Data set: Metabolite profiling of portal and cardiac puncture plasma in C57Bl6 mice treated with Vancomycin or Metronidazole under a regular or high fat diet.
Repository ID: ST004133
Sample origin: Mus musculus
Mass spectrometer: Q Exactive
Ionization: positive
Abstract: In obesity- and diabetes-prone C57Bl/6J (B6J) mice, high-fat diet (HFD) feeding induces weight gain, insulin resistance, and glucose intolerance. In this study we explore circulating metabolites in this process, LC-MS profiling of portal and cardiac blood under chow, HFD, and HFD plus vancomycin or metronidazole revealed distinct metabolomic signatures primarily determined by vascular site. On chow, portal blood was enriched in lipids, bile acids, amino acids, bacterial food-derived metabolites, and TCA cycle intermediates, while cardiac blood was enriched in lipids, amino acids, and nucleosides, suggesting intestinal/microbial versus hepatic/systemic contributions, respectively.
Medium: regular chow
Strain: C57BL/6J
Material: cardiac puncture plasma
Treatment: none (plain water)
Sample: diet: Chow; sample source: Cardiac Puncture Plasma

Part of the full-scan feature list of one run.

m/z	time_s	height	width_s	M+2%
515.410	92	2.4e5	5	-
610.536	93	2.0e5	5	-
680.474	93	2.2e6	5	10
658.536	93	3.2e5	5	-
219.173	93	3.0e5	5	-
656.520	93	2.4e5	5	-
621.305	93	2.2e5	5	-
369.330	93	2.0e5	6	-
666.613	93	1.3e6	7	-
628.190	93	1.1e6	3	38
692.619	93	6.8e5	7	-
383.328	93	3.8e5	15	-
144.981	93	3.6e5	1	-
634.536	93	3.5e5	5	-
638.332	93	2.9e5	5	-
516.424	93	2.8e5	5	-
638.567	93	2.0e5	5	-
146.979	93	1.8e5	2	-
682.357	94	4.7e5	5	-
554.172	94	9.5e5	3	31
371.098	94	1.4e6	4	17
447.344	94	4.0e5	4	-
223.062	94	6.3e5	5	-
656.333	94	5.8e5	6	-
419.313	94	5.2e5	4	-
683.360	94	2.0e5	5	-
86.096	95	3.8e5	2	-
531.271	95	5.9e5	4	-
548.298	95	4.7e5	4	-
363.250	95	4.6e5	4	-
463.128	95	4.0e5	3	28
391.281	95	9.7e5	4	-
393.203	95	4.3e5	4	-
72.701	95	2.9e5	5	-
445.117	95	2.6e5	5	23
409.181	95	2.3e5	4	-
488.392	95	2.3e5	6	-
371.313	95	2.3e5	5	-
475.376	95	2.2e5	6	-
297.080	96	3.5e5	4	-
202.016	96	2.0e5	3	-
448.398	96	1.8e5	4	-
377.226	96	5.5e5	4	11
480.154	96	1.8e5	3	-
420.329	96	7.5e5	4	-
367.282	96	5.2e5	4	-
405.370	96	1.9e5	5	-
172.114	96	2.1e6	5	-
403.230	96	4.3e5	4	-
474.376	96	2.1e5	5	-
788.280	96	2.0e5	4	-
279.230	97	5.9e5	8	-
353.118	97	3.3e5	4	-
446.345	97	3.2e5	4	-
431.349	97	2.0e5	4	-
460.360	97	3.2e5	4	-
397.292	97	2.7e5	4	-
732.483	97	2.3e5	4	-
746.498	97	2.1e5	4	-
432.329	97	1.4e6	4	5
718.467	97	1.3e6	3	12
415.303	97	1.2e6	3	-
558.396	97	4.7e5	4	-
544.382	97	4.0e5	4	-
349.271	97	2.7e5	4	-
532.381	97	2.1e5	4	-
401.287	97	1.9e5	4	-
186.075	97	1.8e5	8	-
556.271	97	7.3e5	3	-
337.141	97	6.9e5	3	15
204.086	97	6.4e5	6	-
430.313	97	6.0e5	3	-
518.366	97	5.0e5	4	-
790.524	97	4.2e5	3	-
220.135	97	4.0e5	3	-
172.169	97	3.7e5	3	-
512.283	97	3.4e5	3	-
251.045	97	3.2e5	3	-
418.314	97	2.7e5	4	-
222.096	97	2.0e5	5	-
173.118	97	2.0e5	5	-
518.402	97	1.7e5	4	-
506.236	98	1.5e6	3	7
182.080	98	1.3e6	3	-
149.023	98	9.4e5	4	-
150.054	98	4.9e5	3	-
227.199	98	4.1e5	7	-
489.208	98	2.6e5	3	-
345.254	98	2.3e5	4	-
467.225	98	1.9e5	3	-
163.074	98	1.9e6	3	-
279.157	98	1.2e6	3	-
343.151	98	7.7e5	3	-
299.256	98	6.4e5	5	-
502.334	98	5.2e5	5	-
704.452	98	4.1e5	3	-
205.085	98	3.8e5	3	-
668.250	98	3.8e5	3	-
360.178	98	3.5e5	3	-
353.136	98	2.4e5	3	-
477.391	98	2.4e5	6	-
618.416	98	2.0e5	4	-
171.137	98	1.9e5	5	-
416.297	98	1.8e5	3	-
116.052	98	7.0e5	4	-
404.298	98	6.6e5	3	-
281.245	98	4.7e5	6	-
516.350	98	3.4e5	4	-
413.287	98	3.0e5	3	-
294.204	98	2.3e5	2	-
251.199	98	2.2e5	7	-
791.527	98	2.2e5	3	-
504.278	98	2.1e5	2	-
395.204	98	2.0e5	3	-
313.141	98	1.8e5	3	-
367.209	98	1.7e5	3	-
531.405	99	2.1e6	3	-
776.508	99	1.9e6	3	12
690.436	99	1.0e6	3	13
321.164	99	9.0e5	2	9
341.350	99	8.8e5	4	-
445.365	99	5.2e5	5	-
199.168	99	4.5e5	4	-
164.033	99	4.4e5	2	-
590.386	99	3.7e5	4	-
269.098	99	3.3e5	2	-
297.240	99	3.0e5	4	-
373.256	99	2.8e5	3	-
387.271	99	2.5e5	3	-
414.225	99	2.4e5	3	-
402.281	99	2.2e5	3	-
461.361	99	2.0e5	6	-
716.452	99	2.0e5	3	-
156.137	99	1.9e5	3	-
604.438	99	1.9e5	5	-
762.493	99	4.9e5	3	-
442.168	99	4.4e5	3	-
330.261	99	3.3e5	8	-
604.402	99	3.1e5	3	-
390.282	99	3.0e5	3	-
269.246	99	2.9e5	3	-
562.356	99	2.3e5	4	-
446.236	99	1.8e5	2	-
662.406	99	7.3e5	2	-
446.307	99	7.1e5	5	-
748.477	99	6.1e5	3	-
676.421	99	5.8e5	3	-
264.052	99	5.7e5	3	-
184.096	99	5.5e5	3	-
504.351	99	4.0e5	4	-
443.309	99	3.4e5	3	-
648.390	99	3.3e5	4	-
576.371	99	2.7e5	3	-
469.386	99	2.6e5	4	-
376.267	99	2.5e5	3	-
359.240	99	2.4e5	3	-
734.270	99	2.3e5	3	-
225.184	99	2.2e5	6	-
490.371	99	1.9e5	3	-
476.355	99	1.9e5	5	-
452.334	99	3.7e5	3	-
578.256	99	3.4e5	4	-
559.380	99	3.2e5	4	-
419.240	99	2.9e5	2	-
590.422	99	2.6e5	5	-
221.152	100	7.6e5	5	-
223.168	100	6.8e5	5	-
303.229	100	3.5e5	5	-
734.463	100	1.9e5	3	-
285.092	100	3.1e5	4	-
385.344	100	2.8e5	5	-
614.239	100	2.3e5	4	-
455.297	100	1.8e5	4	-
473.308	100	6.8e5	4	-
490.335	101	1.3e6	5	-
666.613	101	1.2e6	4	13
459.292	101	9.3e5	4	-
223.987	101	8.2e5	5	-
135.116	101	4.5e5	4	-
545.366	101	3.9e5	4	-
692.619	101	3.2e5	4	-
243.209	101	3.2e5	3	-
149.132	101	3.2e5	3	-
381.349	101	3.1e5	2	-
147.116	101	3.0e5	3	-
441.282	101	2.8e5	4	-
219.209	101	2.6e5	3	-
203.178	101	1.8e5	3	-
383.364	101	1.9e6	2	6
397.380	101	1.0e6	2	-
161.132	101	5.3e5	3	-
634.375	101	3.5e5	4	-
175.147	101	3.4e5	3	-
121.100	101	2.7e5	3	-
257.225	101	2.0e5	2	-
395.364	101	1.9e5	3	-
576.407	101	1.6e6	4	7
467.259	101	1.3e6	3	-
562.391	101	1.3e6	4	-
476.319	101	1.1e6	5	-
